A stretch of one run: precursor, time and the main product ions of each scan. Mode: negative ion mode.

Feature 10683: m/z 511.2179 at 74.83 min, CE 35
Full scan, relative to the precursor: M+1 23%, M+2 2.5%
174.9442/14.82
253.0475/10.44
269.2287/12.33
317.3135/12.38
337.1596/19.80
341.2496/40.82
349.3358/26.39
376.2584/11.98
391.3051/24.80
397.4323/19.35
403.3316/23.25
423.2254/39.16
429.1166/61.96
433.1978/32.93
435.2150/68.85
445.4911/17.91
451.4885/15.81
465.3368/55.08
475.1757/18.75
492.7435/32.03
493.4890/100.00
496.2819/65.82

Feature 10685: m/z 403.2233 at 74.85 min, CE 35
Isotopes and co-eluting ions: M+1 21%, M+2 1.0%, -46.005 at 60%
124.1296/5.89
129.0827/4.85
173.8535/5.37
184.2291/5.67
307.8601/6.01
318.1896/4.07
339.0454/6.81
340.3492/16.32
358.3029/100.00
386.0539/28.59

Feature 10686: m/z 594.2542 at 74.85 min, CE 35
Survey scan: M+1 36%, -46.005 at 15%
174.9988/8.23
191.0675/4.16
299.9606/5.48
373.0642/4.88
421.4107/4.09
463.2670/4.23
532.2518/25.93
550.3260/100.00
561.8035/12.25
576.3063/34.38

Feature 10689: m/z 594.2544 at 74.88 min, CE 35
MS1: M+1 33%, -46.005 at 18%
174.9918/15.53
352.2768/4.48
532.3422/36.89
548.4024/4.34
550.1904/100.00
562.1242/9.66
563.5920/5.91
576.3925/56.05
580.0754/8.39

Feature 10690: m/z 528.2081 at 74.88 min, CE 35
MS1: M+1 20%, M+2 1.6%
175.0297/100.00
176.0318/30.64
285.1378/22.16
362.6749/21.56
369.3782/54.44
374.1780/22.58
386.2427/29.88
417.4646/14.70
440.7318/36.01
457.3147/30.79
464.9910/45.17
467.1277/35.72
473.3014/50.49
479.6904/21.24
483.4997/49.12
484.4515/22.36
485.1254/22.46
494.4867/27.39
496.3461/33.20
497.2643/35.01
511.1520/49.39
511.8402/22.42

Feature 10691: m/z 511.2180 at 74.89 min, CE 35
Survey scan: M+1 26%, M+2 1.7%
155.0109/71.58
168.1854/13.01
292.9825/15.45
300.3339/59.77
326.2034/23.57
342.2584/17.13
346.7906/45.48
349.1694/31.91
373.3913/44.19
382.3229/22.40
383.2924/29.25
399.1711/26.07
420.2709/100.00
436.1853/31.88
449.2294/43.70
450.5151/15.52
465.4379/25.32
466.4135/32.37
468.3854/28.59
478.4524/13.02
490.4644/86.18
494.6650/20.35

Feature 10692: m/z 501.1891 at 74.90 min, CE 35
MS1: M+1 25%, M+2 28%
174.9705/100.00
175.9099/9.83
177.0959/7.60
289.2722/19.89
290.2346/6.68
299.2533/4.48
329.2841/17.03

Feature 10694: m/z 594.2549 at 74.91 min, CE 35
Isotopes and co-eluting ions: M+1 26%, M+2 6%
175.0916/19.48
251.7549/4.01
255.1459/4.31
373.1033/5.58
424.2113/4.95
532.3538/31.69
550.2191/100.00
561.8881/10.34
576.2496/52.29

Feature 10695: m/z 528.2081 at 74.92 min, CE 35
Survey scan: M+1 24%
171.1922/12.37
174.9952/100.00
176.0434/75.93
183.0671/14.73
201.1413/22.85
236.0704/21.31
267.0618/25.24
330.3476/18.12
381.3074/17.88
402.7065/15.77
428.9628/16.37
441.2247/12.92
443.1549/39.14
449.0097/12.45
455.2235/20.40
457.4546/13.28
467.5023/14.54
485.3326/51.12
491.1215/13.31
493.0555/14.18
497.0587/26.81
511.9805/19.54

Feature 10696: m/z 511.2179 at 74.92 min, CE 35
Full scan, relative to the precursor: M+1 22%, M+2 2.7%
174.9848/12.55
213.2005/12.49
215.8774/10.13
251.2394/22.05
264.3112/15.55
291.1511/48.54
318.3234/38.87
358.6561/17.90
360.1735/56.54
404.0775/24.91
407.3933/42.46
431.2522/55.32
436.5211/48.63
444.5250/50.88
450.4241/23.34
454.1580/30.13
457.9880/23.27
465.8093/9.52
466.5655/14.00
468.1458/88.62
493.0247/40.58
494.2234/100.00

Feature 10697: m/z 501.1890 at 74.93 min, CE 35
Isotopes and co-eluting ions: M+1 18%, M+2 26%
175.0213/100.00
175.9855/9.92
289.3143/13.89
290.2733/5.76
329.2325/10.08
330.2648/4.88
373.1788/5.54

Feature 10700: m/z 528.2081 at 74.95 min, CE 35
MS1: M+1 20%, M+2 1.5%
175.0170/100.00
175.8968/63.38
191.1824/7.39
217.1048/15.76
240.9254/13.44
242.8700/8.13
271.2115/15.98
297.0637/6.07
317.2589/9.57
334.2540/6.84
388.1275/13.27
395.4000/11.35
414.2294/7.09
444.6508/6.09
457.2371/20.14
467.3835/36.21
483.2005/17.04
485.0931/20.53
491.2140/15.41
496.3559/11.13
511.2563/50.73
512.1566/10.82

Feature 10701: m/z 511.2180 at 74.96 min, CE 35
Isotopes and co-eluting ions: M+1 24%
242.9871/18.38
266.3103/19.18
339.0798/15.04
349.0908/26.03
376.1421/15.87
393.2875/25.05
416.4421/10.17
438.0553/34.06
444.4703/9.77
455.8384/8.83
466.0430/14.88
467.8974/53.32
476.2420/100.00
492.1229/12.93
493.1022/9.53
494.6596/16.52

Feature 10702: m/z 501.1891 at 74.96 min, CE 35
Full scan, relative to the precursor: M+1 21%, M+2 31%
175.0489/100.00
175.9626/12.29
177.0651/4.43
289.1989/21.11
290.2707/4.32
299.1772/5.76
329.2017/10.44

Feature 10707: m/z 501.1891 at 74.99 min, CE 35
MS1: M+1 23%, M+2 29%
174.9708/100.00
176.0475/16.00
289.3206/15.27
290.2218/10.91
299.2935/5.84
329.2746/7.76
330.2141/8.54
367.1566/4.26

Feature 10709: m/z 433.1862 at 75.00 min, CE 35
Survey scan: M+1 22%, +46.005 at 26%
306.2978/9.34
307.3193/4.84
315.6637/6.91
319.2065/6.12
346.3307/4.74
357.2977/67.38
358.3811/33.81
371.3482/7.54
372.3558/5.09
374.3101/8.31
375.3001/4.90
389.2928/100.00
390.3764/68.90
402.4360/5.92
415.3167/15.58
416.4636/15.73
419.3044/7.86

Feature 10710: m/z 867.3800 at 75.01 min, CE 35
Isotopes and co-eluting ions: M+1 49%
296.3372/32.86
449.4387/33.81
455.4151/90.48
487.2816/25.93
549.2977/20.18
609.5258/32.67
625.1129/23.67
639.5613/84.57
641.0609/16.87
649.2878/13.49
672.4997/35.42
688.6070/75.54
757.5981/44.17
767.6816/22.51
770.5447/21.34
779.4455/56.20
788.3115/29.44
805.3221/21.37
820.5624/64.65
823.3643/98.73
831.1400/53.37
849.2282/100.00

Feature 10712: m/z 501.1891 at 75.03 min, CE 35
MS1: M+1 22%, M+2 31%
174.9515/100.00
176.0169/20.87
289.2202/15.49
290.2932/13.24
300.2531/4.78
330.2193/11.57

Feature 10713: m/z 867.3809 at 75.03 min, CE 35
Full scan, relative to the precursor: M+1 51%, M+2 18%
323.2311/15.84
432.9742/27.32
465.3849/32.96
481.2392/16.86
504.0862/14.53
513.4576/13.20
633.3830/44.14
644.2512/11.33
646.2398/8.78
701.9708/46.24
713.0919/100.00
749.2097/23.68
751.1165/9.25
779.6848/20.67
792.7486/11.35
795.5917/58.59
805.7153/32.30
815.6371/8.65
820.9204/20.41
823.1106/21.95
830.8936/78.52
849.6947/41.75

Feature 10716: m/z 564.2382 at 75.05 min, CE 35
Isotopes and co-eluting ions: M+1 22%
269.1301/10.82
270.1655/16.74
386.3595/29.37
403.3878/32.74
432.3036/5.29
434.3361/4.35
455.2998/6.49
468.2755/20.83
486.3812/31.08
512.2600/26.39
520.2798/100.00
530.3096/27.64
546.2202/23.13

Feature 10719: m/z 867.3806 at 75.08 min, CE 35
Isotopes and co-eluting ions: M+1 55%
391.2722/9.70
432.9467/11.21
477.3232/11.91
499.0429/48.85
525.5373/18.35
555.1134/21.94
562.7460/8.90
609.2953/45.21
661.3196/18.91
675.1305/15.25
678.5289/9.16
701.6996/9.15
703.0954/16.93
703.7012/18.33
728.2773/12.21
761.4850/9.16
789.5648/17.82
805.2795/49.66
822.9246/100.00
835.4131/36.69
848.4402/15.93
853.1833/23.58

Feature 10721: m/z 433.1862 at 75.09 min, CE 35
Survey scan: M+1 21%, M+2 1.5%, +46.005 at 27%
282.2472/4.87
306.1724/8.98
346.3920/5.76
357.3151/50.88
358.3776/35.21
372.3526/8.74
374.4377/4.66
375.3243/7.20
389.4005/100.00
390.4076/46.51
398.2072/5.29
415.2841/12.39
416.3409/11.80

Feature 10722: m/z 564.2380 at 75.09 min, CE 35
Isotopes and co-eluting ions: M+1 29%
269.1796/16.37
270.1722/27.47
386.3475/51.86
403.2764/46.75
411.2179/4.50
431.3918/5.01
432.3406/5.58
434.1830/9.74
455.2087/5.83
468.4124/30.05
486.3582/37.38
494.4593/4.19
512.3657/32.69
520.3040/100.00
530.3513/28.08
546.3745/28.74

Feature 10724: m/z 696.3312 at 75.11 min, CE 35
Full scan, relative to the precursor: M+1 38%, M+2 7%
254.0979/12.87
272.1143/7.20
306.1044/100.00
678.2382/6.77

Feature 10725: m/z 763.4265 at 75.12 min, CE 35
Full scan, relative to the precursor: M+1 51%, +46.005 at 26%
569.5212/100.00
613.4130/78.27

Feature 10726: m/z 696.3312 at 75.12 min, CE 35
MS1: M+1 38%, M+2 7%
254.0506/12.77
255.0672/9.08
272.0837/12.12
287.9315/6.90
306.1753/100.00
307.1700/29.66
425.2858/4.97
567.1161/4.97
568.4725/4.52

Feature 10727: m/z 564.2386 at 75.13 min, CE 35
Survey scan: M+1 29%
269.1313/20.97
270.0424/25.56
286.0015/4.52
306.1415/7.68
358.3062/4.22
385.7564/4.06
386.4460/43.33
403.3514/60.99
411.4382/10.02
416.3815/5.67
432.3145/6.88
434.3214/13.81
455.3735/4.89
468.2985/40.06
486.3193/32.84
494.1557/4.35
502.2570/4.99
512.3321/19.56
520.2465/100.00
530.3359/34.86
546.2360/32.64

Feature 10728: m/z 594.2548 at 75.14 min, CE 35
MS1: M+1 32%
175.0189/20.83
209.1323/8.06
290.0164/7.98
307.1100/8.94
326.0994/5.89
346.1569/8.06
356.3638/7.77
367.1274/50.00
410.4765/9.19
518.2200/6.13
519.1922/19.34
530.9078/11.98
533.4230/16.89
549.7781/20.94
550.4493/18.03
551.3250/100.00
552.7039/30.32
562.3069/5.88
563.1385/11.79
571.3796/11.28
576.1873/13.37
586.9827/16.10

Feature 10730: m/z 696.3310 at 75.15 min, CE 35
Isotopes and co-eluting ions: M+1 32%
254.0733/7.86
272.1986/9.11
306.0782/100.00

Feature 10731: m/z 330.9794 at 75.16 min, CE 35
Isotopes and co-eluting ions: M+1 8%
130.8813/5.15
148.0822/6.00
161.0005/6.84
174.8973/7.71
180.9611/100.00
193.2120/8.55
199.1616/6.67
202.1782/5.71
204.0052/5.30
211.2487/12.24
217.1999/7.82
232.0034/14.83
234.9258/13.02
246.0162/7.12
270.1074/6.77
281.1081/5.22
284.9812/77.93
287.0995/32.18
290.9730/7.15
299.2852/8.53
300.1518/8.48
302.2811/10.77

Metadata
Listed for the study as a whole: Petroselinum crispum, blank sample
MS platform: LTQ-FT (Thermo Fisher Scientific)
Sample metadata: cultivar: Paramount; treatment: cultivation shelf grown; organism: Petroselinum crispum; tissue: root
Title: LC-MS analysis of parsley
Repository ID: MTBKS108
